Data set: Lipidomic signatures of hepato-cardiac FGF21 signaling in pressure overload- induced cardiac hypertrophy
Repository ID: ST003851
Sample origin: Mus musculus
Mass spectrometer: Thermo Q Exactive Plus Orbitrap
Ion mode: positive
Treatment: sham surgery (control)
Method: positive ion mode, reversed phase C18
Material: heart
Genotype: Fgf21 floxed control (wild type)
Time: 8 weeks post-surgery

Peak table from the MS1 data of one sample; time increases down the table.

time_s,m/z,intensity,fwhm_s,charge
543,340.3939,4.3e5,13,-
545,796.6230,8.5e5,15,-
545,244.2019,6.7e5,53,-
545,190.1593,6.3e5,104,-
545,208.1527,5.4e5,24,-
545,256.1909,4.7e5,19,-
545,283.2017,4.7e5,23,-
545,197.2015,4.6e5,13,-
547,277.1547,5.1e5,51,-
548,824.6182,8.8e5,24,-
548,220.1335,5.4e5,19,-
548,170.1653,5.3e5,90,-
550,185.2014,5.0e5,61,-
550,173.1077,4.9e5,36,-
550,661.4938,4.3e5,21,-
552,162.1114,5.9e5,88,-
552,162.0915,5.4e5,23,-
554,859.6549,1.3e6,11,1
554,291.2543,5.7e5,26,-
554,243.1857,4.9e5,25,-
554,279.1815,4.4e5,11,-
556,603.5356,7.5e5,8,-
558,236.1868,9.4e5,126,-
558,253.2273,5.9e5,98,-
558,171.1130,4.3e5,17,-
560,635.5406,2.4e6,12,1
560,294.3155,2.0e6,13,-
560,385.2739,1.7e6,13,-
560,392.2926,1.5e6,11,-
560,508.2830,1.1e6,11,-
560,904.6916,6.2e5,8,-
560,966.7073,5.8e5,8,-
562,770.5725,9.7e5,12,-
562,526.2937,9.2e5,10,-
564,782.5707,1.7e6,11,1
564,817.7231,5.6e5,11,-
564,293.2447,5.4e5,64,-
566,264.2183,2.3e6,77,-
566,921.6708,6.0e5,15,-
566,187.1232,5.5e5,58,-
566,275.1755,5.0e5,36,-
566,228.1497,4.4e5,11,-
567,798.5420,1.7e6,28,1
567,290.1864,5.2e5,38,-
569,800.6179,5.9e5,19,-
569,396.3323,5.3e5,41,-
569,317.2337,5.0e5,30,-
569,178.1076,4.7e5,43,-
571,193.1451,6.1e5,45,-
571,200.1839,5.0e5,86,-
573,235.1918,2.4e6,11,-
573,880.6219,4.5e5,23,-
575,183.1213,5.5e5,49,-
575,238.1075,4.7e5,13,-
577,162.1125,6.8e5,96,-
577,254.1499,4.7e5,38,-
579,658.5418,2.4e6,9,1
579,243.1858,5.3e5,23,-
579,178.0866,4.3e5,21,-
581,304.2020,4.6e5,13,-
583,850.6339,7.2e5,11,-
583,863.6371,6.8e5,21,-
583,255.1816,6.7e5,264,-
583,202.1189,5.6e5,32,-
583,218.1543,5.5e5,64,-
583,748.6136,5.0e5,13,-
583,285.3345,5.0e5,59,-
584,340.3939,5.0e5,24,-
586,705.5201,5.0e5,34,-
586,321.2761,4.7e5,39,-
586,285.1810,4.7e5,19,-
588,171.1130,5.2e5,45,-
588,213.1236,5.1e5,38,-
590,222.1679,9.3e5,17,-
590,180.1134,5.6e5,72,-
590,224.1870,5.4e5,28,-
590,186.1280,4.4e5,17,-
592,770.6070,1.5e6,19,1
594,796.6227,2.4e6,19,1
594,816.5525,1.4e6,11,1
594,684.5572,1.0e6,13,-
594,617.4675,4.9e5,32,-
596,909.6707,1.2e6,13,1
596,152.1436,5.8e5,115,-
596,163.0868,4.7e5,23,-
598,159.1130,4.2e5,23,-
599,822.6385,8.3e5,17,-
599,557.3992,5.7e5,28,-
599,253.2103,4.8e5,15,-
601,800.6176,1.8e6,19,1
601,152.1265,4.8e5,34,-
603,208.1528,5.5e5,38,-
603,307.2016,5.2e5,30,-
603,241.1659,5.1e5,15,-
603,268.2383,4.9e5,38,-
603,230.1864,4.5e5,28,-
605,774.5419,1.4e6,11,-
605,262.1550,4.5e5,11,-
607,867.6600,1.6e6,11,1
607,239.1583,4.5e5,32,-
